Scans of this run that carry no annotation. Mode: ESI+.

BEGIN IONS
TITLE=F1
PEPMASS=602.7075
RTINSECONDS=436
177.1095 13
181.0827 8
205.0019 12
326.6871 8
333.1984 6
344.9911 11
366.3154 19
424.2948 6
517.2391 8
541.3884 8
557.3758 10
559.3447 8
559.6915 12
583.2312 9
589.9772 15
599.2173 7
599.4105 14
599.5168 10
600.4145 10
600.4796 7
601.0460 11
602.7045 100
END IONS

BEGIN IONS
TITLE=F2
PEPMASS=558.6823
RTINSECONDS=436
89.0517 3
89.0637 4
102.0686 5
133.0872 9
144.0767 4
166.0914 7
167.0989 4
177.1178 7
210.1134 6
227.1226 3
235.8032 5
239.1257 3
264.1516 3
265.1665 6
374.8547 3
392.9588 3
421.2362 3
443.2818 3
497.2556 4
508.3717 4
556.4358 3
558.6833 100
END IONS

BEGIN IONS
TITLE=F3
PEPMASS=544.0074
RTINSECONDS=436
80.0548 14
87.0414 8
89.0549 27
144.0727 9
146.0891 13
155.0986 12
166.0885 9
177.1054 7
179.0438 10
188.0965 7
210.1119 9
221.1365 14
254.1418 9
279.2202 7
344.2556 7
377.2155 7
378.2169 7
485.3664 11
541.3020 9
541.3751 7
542.3494 20
544.0078 100
END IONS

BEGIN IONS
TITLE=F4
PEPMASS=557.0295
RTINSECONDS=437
89.0611 100
124.0756 52
133.0883 39
155.1797 34
166.0900 86
221.1194 64
243.1552 34
289.1647 41
333.1947 52
352.0885 42
355.2416 48
362.9274 34
367.0600 41
376.2050 42
399.2563 45
478.0511 48
537.0402 47
539.4606 34
545.2111 88
551.6108 50
552.0160 34
END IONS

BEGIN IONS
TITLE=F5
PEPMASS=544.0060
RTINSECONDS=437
89.0596 11
133.0851 12
141.1695 3
144.0777 4
168.1087 3
177.1089 6
188.1036 5
236.1281 3
261.9537 3
305.1191 3
325.2117 3
375.2016 4
432.6967 4
461.9363 3
462.2642 7
469.3297 3
488.6798 4
536.6874 4
537.6670 3
541.9941 5
542.3344 8
544.0064 100
END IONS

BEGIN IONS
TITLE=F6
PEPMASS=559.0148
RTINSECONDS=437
124.0783 9
133.0845 27
144.0777 10
166.0898 29
168.1085 14
172.0961 9
175.0956 8
210.1153 9
211.1254 12
221.1361 9
252.0929 9
254.1464 13
283.1541 8
472.7545 9
477.0876 9
487.9467 9
525.3035 8
527.3228 10
556.4083 14
556.6609 9
557.3789 12
559.0132 100
END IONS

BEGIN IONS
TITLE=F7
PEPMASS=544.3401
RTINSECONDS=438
89.0603 12
95.0477 5
133.0894 14
155.0992 6
166.0951 5
177.1129 11
188.1063 5
222.1426 7
276.1585 5
279.0288 5
281.0635 6
377.2127 5
474.7758 5
483.3720 5
493.2817 5
498.3417 5
522.6650 7
529.8679 5
538.6882 5
542.3383 6
542.7050 5
544.3398 100
END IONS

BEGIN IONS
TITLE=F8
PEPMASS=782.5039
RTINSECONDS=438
83.0872 3
89.0583 3
133.0883 5
188.0233 3
200.1302 5
242.2985 4
288.9957 4
311.2021 4
362.2105 6
401.2375 4
419.3215 4
420.3393 6
445.3943 5
543.9988 4
570.2701 5
644.3408 3
760.6493 4
779.5600 5
780.0270 15
780.1000 4
780.5255 18
782.5036 100
END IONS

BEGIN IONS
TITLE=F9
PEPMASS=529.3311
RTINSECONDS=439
80.0554 8
85.0954 6
89.0583 12
102.0678 9
144.0732 7
177.1123 7
188.1055 9
189.1252 6
221.1379 9
279.2268 9
282.2765 7
300.7314 8
343.2978 6
366.2676 6
419.3162 10
487.2349 17
512.3211 6
522.3268 6
526.3312 9
527.3250 6
527.3789 6
529.3366 100
END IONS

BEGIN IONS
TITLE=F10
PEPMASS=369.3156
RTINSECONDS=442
113.0718 51
114.0747 8
131.0822 100
131.1327 6
132.0860 14
133.0866 6
147.0108 3
160.9229 4
321.1149 3
324.3372 6
337.9949 4
349.2039 4
350.3440 4
END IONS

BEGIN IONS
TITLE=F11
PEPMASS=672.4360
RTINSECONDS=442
83.0868 2
87.0442 2
102.0670 3
133.0829 3
177.1141 3
197.0901 2
265.1643 3
265.1910 2
283.2582 3
298.1699 2
305.1479 2
333.1814 2
389.2833 2
419.3258 5
581.8576 2
661.4474 2
661.9481 4
669.4216 2
669.9553 5
670.4623 7
670.5146 5
672.4351 100
END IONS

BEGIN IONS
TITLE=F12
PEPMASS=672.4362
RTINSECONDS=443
155.0996 1
177.1177 2
190.1177 1
199.1278 1
243.1533 4
283.2615 2
321.1388 1
354.2014 2
355.2228 1
410.2856 2
419.2196 2
419.3159 1
528.3139 1
554.4958 1
625.8255 1
643.7297 1
661.9399 1
666.7346 1
669.9547 7
670.4479 8
670.5063 3
672.4347 100
END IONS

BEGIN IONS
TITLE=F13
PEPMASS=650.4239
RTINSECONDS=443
89.0623 4
102.0662 2
124.0833 2
131.0724 2
133.0839 7
221.1378 3
243.1478 1
276.1478 1
283.2562 2
284.2686 2
309.1983 3
318.1681 2
538.4847 2
550.3689 2
639.4210 2
639.6646 2
647.4636 2
647.7051 2
647.9444 3
648.4070 2
648.4485 5
650.4203 100
END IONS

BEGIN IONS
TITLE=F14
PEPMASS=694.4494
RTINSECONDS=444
89.0604 4
133.0884 3
172.0680 2
177.1136 3
179.1261 2
213.1108 2
219.1113 2
221.1331 2
344.2754 2
351.1978 2
401.2085 2
419.2283 3
452.3481 2
579.0334 2
633.2927 2
661.9469 2
684.4538 3
685.2247 3
691.4260 4
691.9750 8
692.4907 2
694.4484 100
END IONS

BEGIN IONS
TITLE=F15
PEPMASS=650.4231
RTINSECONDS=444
89.0583 4
102.0665 2
117.0982 1
133.0876 2
155.0706 1
155.0967 2
178.1149 2
243.1564 2
283.2577 2
287.1672 2
298.1816 2
344.2465 2
353.2141 2
391.1977 2
419.2725 2
635.3849 1
639.4178 2
639.9410 2
647.4870 3
647.9418 5
648.4463 4
650.4216 100
END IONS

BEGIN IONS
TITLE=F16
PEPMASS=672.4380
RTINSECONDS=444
89.0630 2
99.1131 1
125.1252 1
135.0054 1
166.0541 1
177.1107 2
190.1114 1
195.0992 2
199.1382 2
243.1684 2
274.1693 1
342.2626 2
375.2033 1
393.3510 1
419.3225 2
628.4302 1
630.8943 2
668.4977 2
669.4907 2
669.9614 5
670.4500 3
672.4357 100
END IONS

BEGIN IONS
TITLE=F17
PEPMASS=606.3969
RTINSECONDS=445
89.0628 4
99.1156 4
102.0701 2
124.0838 2
131.0566 2
133.0848 9
155.0978 3
164.1029 2
177.1140 4
221.1417 3
265.1620 3
267.2312 2
311.2503 2
311.3226 3
311.7530 3
313.2144 2
474.2705 3
595.4249 3
603.3886 6
603.4464 11
604.4495 5
606.3965 100
END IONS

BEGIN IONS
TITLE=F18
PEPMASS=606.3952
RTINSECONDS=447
89.0579 5
102.0724 1
117.0904 1
133.0862 2
155.0951 1
177.1106 5
199.1379 1
221.1352 3
224.0229 1
232.1288 1
295.1924 1
317.9125 1
322.7463 1
483.7827 1
595.3931 2
595.4750 1
595.9111 1
603.4005 3
603.9156 3
604.3830 3
604.4191 3
606.3956 100
END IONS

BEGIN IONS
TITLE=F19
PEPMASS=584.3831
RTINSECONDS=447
84.0891 1
89.0596 5
111.1177 2
127.1489 1
133.0846 5
155.0909 1
175.0699 1
177.1137 4
210.1125 2
221.1403 2
232.1266 3
241.0524 1
283.2667 4
284.2679 2
320.6891 2
322.2396 2
335.0293 1
573.4057 1
573.8867 2
581.3820 3
582.4120 3
584.3810 100
END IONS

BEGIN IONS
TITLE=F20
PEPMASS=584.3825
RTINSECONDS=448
89.0602 3
124.0787 2
133.0846 3
137.0599 2
155.1017 2
177.1110 3
209.0921 2
221.1371 2
232.1288 1
283.2673 3
284.2725 2
299.9510 1
377.2157 2
404.7123 1
421.2635 2
439.2589 2
530.4709 2
562.5959 2
573.9309 1
581.9091 2
582.4059 3
584.3813 100
END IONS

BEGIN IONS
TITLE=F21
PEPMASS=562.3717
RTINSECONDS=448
89.0596 8
95.0550 2
117.0940 2
127.1469 4
133.0836 5
146.0946 2
169.2045 2
177.1066 7
195.0883 3
221.1403 3
222.1483 2
322.2393 2
503.0377 3
551.9004 4
559.1293 8
559.3517 6
559.4257 2
559.8957 5
560.1357 10
560.1878 2
560.4042 5
562.3682 100
END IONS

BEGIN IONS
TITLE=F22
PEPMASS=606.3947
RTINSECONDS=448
89.0580 3
117.0923 3
124.9998 2
133.0887 3
177.1019 2
221.1345 4
313.3105 3
320.1779 2
322.2406 2
404.3612 2
461.7363 2
483.2719 2
495.2097 2
595.4073 4
595.9034 2
603.4404 4
603.9152 2
604.1932 2
604.2247 3
604.4115 3
604.4511 4
606.3951 100
END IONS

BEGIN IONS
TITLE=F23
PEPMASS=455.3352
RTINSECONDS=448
139.0738 4
164.9337 3
166.0953 4
275.2047 4
298.1556 3
313.1982 4
331.1934 3
399.1675 5
400.1086 3
413.2797 3
453.3403 5
455.3368 100
END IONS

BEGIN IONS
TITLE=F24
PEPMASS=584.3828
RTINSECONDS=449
85.1001 1
90.0629 2
92.0798 1
124.0793 4
133.0853 7
141.1602 3
144.0761 2
175.0888 2
177.1114 3
199.1255 3
219.0334 2
289.1537 2
298.1685 2
327.2049 2
545.3894 2
563.6807 2
569.3162 2
573.3743 2
581.3798 2
581.9024 5
582.4034 3
584.3809 100
END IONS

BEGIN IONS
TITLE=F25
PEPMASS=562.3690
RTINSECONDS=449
87.0463 2
89.0604 8
117.0932 3
133.0848 3
134.0841 2
153.0583 2
199.1218 5
313.3165 2
314.3101 2
320.6829 2
344.7635 3
377.1831 2
439.2578 4
526.1602 3
551.8723 3
558.3409 3
559.1247 4
559.8693 5
560.1286 3
560.3063 2
560.4189 5
562.3696 100
END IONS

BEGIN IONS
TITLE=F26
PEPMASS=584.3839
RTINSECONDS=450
97.0998 2
111.1159 2
133.0865 2
155.0825 2
177.1090 2
207.0288 2
221.1362 3
250.9219 2
254.1575 2
269.2151 2
276.1457 2
366.2665 2
461.2647 2
476.0009 2
496.2896 2
543.5740 2
571.4274 2
573.3950 4
573.8976 2
581.3411 2
582.4057 5
584.3820 100
END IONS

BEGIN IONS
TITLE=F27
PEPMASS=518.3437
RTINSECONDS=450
80.0530 4
89.0385 6
89.0612 8
113.1340 4
124.0874 4
133.0890 5
141.0103 4
146.0916 7
155.0989 3
167.1078 4
175.1001 7
177.1139 8
190.0189 4
199.1207 3
244.1541 4
309.1944 4
313.3053 3
366.2980 3
415.2603 4
507.8966 4
515.3987 7
518.3447 100
END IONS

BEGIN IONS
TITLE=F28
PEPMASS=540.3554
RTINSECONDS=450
83.0865 2
89.0633 2
99.1168 2
133.0882 4
155.1024 5
164.1004 2
184.1031 2
221.1474 2
227.0876 2
322.2371 2
322.7366 2
335.2264 2
417.2459 2
417.7495 4
501.4676 2
529.3627 3
529.8677 2
530.3625 3
530.8668 2
538.3751 2
538.4207 3
540.3565 100
END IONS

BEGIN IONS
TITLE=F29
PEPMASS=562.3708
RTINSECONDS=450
89.0616 3
113.1319 3
133.0851 4
146.0948 3
155.0996 3
177.1150 2
226.2593 2
247.1385 2
276.1635 5
314.2754 3
327.0031 2
405.2956 2
447.8342 2
485.3041 2
503.3630 2
511.6530 2
559.1389 3
559.8933 5
560.1242 3
560.3500 2
560.3904 5
562.3693 100
END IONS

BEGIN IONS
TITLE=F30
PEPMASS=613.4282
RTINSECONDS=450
146.0348 5
180.9867 8
193.0425 5
225.2872 5
241.0124 4
285.0614 5
331.1703 4
359.2271 5
371.0045 4
397.2651 4
443.3789 4
450.2948 4
458.2621 4
480.2379 4
504.3014 7
557.0711 4
560.1483 4
584.4127 5
588.2915 4
606.6905 4
611.3586 5
613.4344 100
END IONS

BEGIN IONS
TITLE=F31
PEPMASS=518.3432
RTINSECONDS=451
85.1016 2
89.0610 2
124.0794 3
133.0844 1
146.0961 3
155.0995 2
177.1072 1
241.1166 2
243.1496 2
267.1750 2
309.1694 2
378.2857 2
395.7309 1
416.8307 2
454.7842 1
487.3763 2
489.0078 2
507.3437 2
507.8539 2
515.4247 2
516.3685 2
518.3439 100
END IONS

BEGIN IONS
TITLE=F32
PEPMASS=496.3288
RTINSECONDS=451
87.0410 3
89.0593 3
131.0727 3
133.0932 3
155.1004 4
173.0738 3
177.1185 4
188.1022 3
199.1267 3
209.0616 4
251.0813 3
283.2722 3
308.2342 3
340.2263 2
373.2236 7
375.1907 3
412.2234 3
435.2350 2
477.3379 3
485.8126 3
485.8561 4
496.3313 100
END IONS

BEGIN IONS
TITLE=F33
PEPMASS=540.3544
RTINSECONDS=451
109.1004 2
117.0516 3
133.0829 5
155.1054 3
210.1162 3
221.1371 2
232.1344 2
239.2377 2
276.1402 3
313.2204 2
322.7336 2
351.2137 2
360.7867 2
384.2336 3
424.3407 2
463.8192 3
507.2714 2
529.8723 2
537.3420 2
537.3948 2
538.4515 4
540.3561 100
END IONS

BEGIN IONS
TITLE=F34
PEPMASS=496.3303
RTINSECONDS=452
81.0685 2
89.0587 3
133.0847 4
134.0999 1
168.1100 2
219.1226 1
221.1354 2
223.2448 2
240.8325 2
249.0507 1
287.1445 1
311.6896 2
331.1769 1
373.7211 2
387.0034 2
415.0529 1
426.3611 1
477.4057 3
481.7788 1
485.8428 2
493.3481 2
496.3309 100
END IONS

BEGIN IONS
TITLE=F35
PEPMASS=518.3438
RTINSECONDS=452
89.0582 9
132.9719 4
133.0869 4
155.1015 4
166.0938 3
177.1066 4
211.0977 3
221.1450 3
235.0222 3
270.9286 2
373.2385 3
377.2074 3
381.2885 4
394.3093 3
472.4245 2
481.2549 2
496.8278 3
498.1851 2
515.3823 5
516.2924 2
516.4397 3
518.3419 100
END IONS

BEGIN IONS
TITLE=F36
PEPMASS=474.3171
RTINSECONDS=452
87.0425 5
89.0611 5
90.9748 5
91.0748 5
102.0691 13
133.0851 7
147.1176 5
195.1623 5
229.0715 6
264.7384 6
265.1660 6
287.1122 6
309.9069 7
317.2054 5
351.2028 5
364.2849 5
365.3136 5
390.1712 5
454.3636 5
471.3514 7
471.8246 8
474.3153 100
END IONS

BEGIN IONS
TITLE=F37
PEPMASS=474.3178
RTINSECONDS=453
84.0898 7
127.1500 7
144.0812 6
155.1010 5
177.1262 13
188.1005 12
192.1809 5
221.1392 18
240.8129 6
303.3205 7
309.2764 6
327.1591 5
351.2104 6
354.0161 4
378.1528 9
463.3388 5
471.3602 5
471.8009 10
474.3192 100
END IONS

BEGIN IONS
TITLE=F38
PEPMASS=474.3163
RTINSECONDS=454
89.0595 4
124.0785 5
155.1019 6
166.0887 6
177.1082 6
187.1481 4
188.1064 4
250.1689 3
259.2041 3
265.1638 3
275.2832 3
295.0682 4
314.1395 3
433.3542 4
454.3036 3
463.0824 4
474.3181 100
END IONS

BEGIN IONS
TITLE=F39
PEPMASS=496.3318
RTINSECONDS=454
79.0521 4
82.9416 5
90.0644 4
102.0681 6
111.1164 5
117.0716 3
117.0979 6
178.1253 6
284.1537 3
329.1941 5
349.2235 7
369.1557 5
392.9724 4
437.2383 3
437.3342 4
459.3947 7
463.8184 4
465.2604 4
477.3353 3
493.3209 4
494.5690 4
496.3299 100
END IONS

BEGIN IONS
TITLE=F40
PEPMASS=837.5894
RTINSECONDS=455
132.9827 2
169.1059 2
174.9716 2
178.1151 2
184.0740 4
313.2617 2
339.2529 2
398.2694 2
430.8880 2
485.2778 2
555.0350 3
657.3823 2
679.2068 2
719.4209 2
725.5155 2
752.2413 2
769.4266 2
776.7546 2
790.7983 2
821.0518 2
825.1504 2
837.5909 100
END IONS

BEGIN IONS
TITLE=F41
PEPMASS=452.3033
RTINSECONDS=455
89.0564 7
111.0024 6
113.0576 6
133.0853 9
155.0950 6
177.1102 11
213.0395 6
221.1385 6
239.0579 6
243.2139 7
246.0688 4
275.2496 5
279.0979 5
320.9568 7
326.9259 6
327.2003 5
364.2083 6
406.3130 5
408.0133 7
418.3258 4
431.9594 6
452.3031 100
END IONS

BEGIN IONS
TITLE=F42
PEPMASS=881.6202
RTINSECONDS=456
257.0016 2
261.1438 2
315.0196 2
339.0317 3
352.7981 3
355.1129 3
401.1348 2
418.2852 3
455.5555 3
508.3914 3
516.3826 2
539.0486 2
546.3327 2
564.3381 2
623.0676 2
685.0089 3
777.5382 2
790.4259 2
833.0229 3
841.5346 3
877.6577 3
881.6219 100
END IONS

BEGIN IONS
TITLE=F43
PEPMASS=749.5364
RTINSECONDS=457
133.0861 3
157.0871 2
169.0835 3
184.0769 2
233.0638 2
240.0936 3
294.2152 3
314.3141 2
318.3132 2
359.2682 2
417.2706 2
465.3088 2
484.4005 2
506.6707 2
507.3510 3
530.8077 2
619.0461 2
685.7441 2
687.3076 2
715.9551 2
746.5021 4
749.5391 100
END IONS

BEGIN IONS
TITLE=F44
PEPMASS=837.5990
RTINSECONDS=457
97.0996 3
165.0939 4
173.0844 3
180.1029 3
312.9642 3
329.0753 5
365.1973 4
381.0469 2
394.8417 3
395.3706 3
399.2556 3
441.0585 4
468.0924 3
505.9731 3
530.3931 2
572.3460 3
576.3570 4
643.5999 3
817.4987 3
835.5163 5
835.5923 2
837.5939 100
END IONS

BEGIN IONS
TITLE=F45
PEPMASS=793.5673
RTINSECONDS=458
177.0886 4
235.2007 3
604.5393 4
604.5983 2
605.5395 2
612.9504 2
649.3780 2
707.8434 2
735.3954 3
736.0473 3
748.8978 2
789.6265 2
791.8153 2
793.5692 100
END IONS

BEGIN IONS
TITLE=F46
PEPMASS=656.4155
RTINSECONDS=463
85.1054 45
89.0609 57
134.0911 37
161.1164 47
166.0965 38
168.1050 53
177.1124 98
189.1080 77
254.0557 37
258.2614 50
308.2329 37
353.2094 48
431.3206 35
456.3677 42
471.2757 42
489.0441 37
634.4062 40
639.5020 45
653.2594 37
653.3392 40
654.1123 52
654.7643 100
END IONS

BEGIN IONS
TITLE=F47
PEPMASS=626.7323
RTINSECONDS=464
95.0842 8
111.1151 8
163.0744 7
245.9384 14
248.9194 7
268.9149 13
299.0931 9
311.2394 8
320.1794 7
351.9666 8
353.9609 8
394.9737 8
456.9958 18
476.9970 7
479.9616 7
539.8512 9
541.0154 14
559.0367 8
623.0370 100
624.0291 81
625.0359 11
626.7289 50
END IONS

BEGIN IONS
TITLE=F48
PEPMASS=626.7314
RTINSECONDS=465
102.0687 9
125.9857 8
133.1183 12
210.1224 9
221.1342 11
228.9376 11
244.9218 10
248.9088 12
249.9948 8
254.1402 12
291.2757 8
394.9642 13
476.9916 10
541.0129 10
542.0139 8
550.4642 8
592.4546 8
612.0598 9
613.3459 14
623.0366 100
624.0363 65
626.7250 80
END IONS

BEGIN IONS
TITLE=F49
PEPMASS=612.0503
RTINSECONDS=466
134.0861 6
135.0809 6
137.0588 4
144.0732 10
166.1023 8
173.0730 6
177.1100 8
188.1053 5
250.0323 4
254.1415 8
276.1513 5
347.2752 6
366.1798 5
380.2991 6
391.1739 6
392.9483 5
513.7302 5
529.7807 8
595.3276 5
598.0555 5
610.3922 7
612.0499 100
END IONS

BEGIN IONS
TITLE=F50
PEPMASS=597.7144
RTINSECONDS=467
89.0598 4
99.1162 5
177.1108 4
205.1239 4
210.1225 5
222.1363 4
222.8007 6
260.1203 5
276.1526 8
331.1669 4
346.1957 4
418.8385 4
477.0394 4
477.9416 5
506.3123 5
519.3727 4
547.9733 4
558.9885 4
574.2714 4
578.7549 5
591.0360 5
597.7097 100
END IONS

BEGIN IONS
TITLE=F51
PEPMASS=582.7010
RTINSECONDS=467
89.0630 6
124.0786 6
133.0762 4
144.0788 5
155.0968 5
165.0534 4
166.0820 6
187.0919 5
210.1180 4
235.7914 4
254.2090 4
276.1563 7
284.1827 4
307.1536 4
323.8356 4
407.3112 5
419.2236 6
426.2673 4
441.7346 4
471.7737 4
575.3700 4
582.6985 100
END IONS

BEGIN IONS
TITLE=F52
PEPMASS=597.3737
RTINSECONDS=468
87.0445 4
97.0682 5
141.1727 4
144.0787 4
208.0054 4
254.1460 8
265.1440 7
279.8165 4
283.1013 4
283.1516 4
314.2441 4
335.6784 5
341.3102 4
371.1528 4
407.9272 4
419.2207 4
481.2382 5
552.3071 5
563.3765 5
577.4561 4
582.3358 4
597.3747 100
END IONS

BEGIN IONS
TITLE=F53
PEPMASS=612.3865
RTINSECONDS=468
115.0732 12
135.0026 10
135.9687 10
177.1071 9
195.1004 11
199.0914 10
210.1188 13
211.0813 11
231.1291 12
232.1319 21
255.1376 14
259.0376 11
283.1935 12
358.2516 13
380.2769 10
427.3368 12
567.8882 10
577.4232 10
597.3660 24
605.0567 10
610.3832 21
612.3848 100
END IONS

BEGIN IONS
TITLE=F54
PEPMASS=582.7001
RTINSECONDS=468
89.0592 4
121.0631 3
166.0904 4
199.0973 6
210.1165 3
222.1624 3
243.1408 3
253.1383 5
254.1483 4
270.2232 3
276.1573 3
278.8280 3
297.3143 3
323.8364 3
332.6829 3
379.2426 3
457.3163 3
482.2753 5
523.2798 4
581.0256 3
581.0654 8
582.7007 100
END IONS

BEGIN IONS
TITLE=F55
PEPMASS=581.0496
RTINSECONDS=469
80.9464 62
102.0652 87
127.1405 59
135.1000 64
146.0946 90
149.0844 64
193.1121 74
210.1132 69
295.1510 95
314.2411 59
364.2081 69
397.8940 100
477.5221 87
501.4156 72
518.5187 59
532.9803 77
538.2959 62
572.5792 85
578.6053 69
581.0509 97
END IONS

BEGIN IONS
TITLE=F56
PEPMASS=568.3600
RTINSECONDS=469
85.1008 2
133.0877 2
144.0809 2
153.0800 3
168.1069 2
177.1147 4
180.9891 2
243.1457 3
248.0981 2
281.2926 2
332.1680 2
336.2447 2
337.1952 2
349.2547 3
358.7662 2
402.8160 2
486.0505 2
558.7095 3
566.3588 4
566.3902 3
566.7057 4
568.3611 100
END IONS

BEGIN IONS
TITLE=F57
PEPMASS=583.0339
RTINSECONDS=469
89.0545 5
113.1374 5
117.0905 8
134.0877 7
173.0896 6
177.1091 5
199.1265 15
239.1462 7
298.0569 6
327.0746 8
336.2615 7
353.2246 6
381.1656 7
430.2520 6
466.8759 6
490.2527 7
491.9502 7
561.3500 7
580.7091 9
580.8338 8
581.3824 9
583.0310 100
END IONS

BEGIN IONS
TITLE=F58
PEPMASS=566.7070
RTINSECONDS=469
80.0575 41
87.0408 33
89.0606 51
124.0805 29
133.0854 100
144.0804 67
158.9835 32
165.0906 30
166.0881 26
232.1307 54
301.8384 31
304.8879 33
336.7632 31
338.8584 36
419.1816 27
422.2404 41
454.9262 36
469.3235 27
507.3748 29
561.0211 27
561.3634 32
566.6993 71
END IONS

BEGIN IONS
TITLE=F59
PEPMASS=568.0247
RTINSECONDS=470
85.0993 3
117.0940 4
133.0853 7
134.0937 3
144.0718 3
165.1144 3
177.1076 10
199.2064 5
212.1374 4
219.7911 4
221.1192 5
221.7871 3
232.1344 4
254.1476 3
336.2554 5
357.1284 3
380.2683 4
481.2619 4
538.2465 5
555.2390 4
566.4075 6
568.0264 100
END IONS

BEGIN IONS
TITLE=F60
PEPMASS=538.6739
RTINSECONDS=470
87.0462 4
89.0454 6
102.0676 12
124.0801 5
133.0892 6
144.0661 6
177.1173 5
178.1118 5
188.1063 11
194.0229 7
217.9870 4
221.1389 5
232.1293 10
254.1411 4
282.2828 6
355.9698 6
363.9087 7
449.8320 4
463.2265 4
505.3285 5
515.2213 5
538.6738 100
END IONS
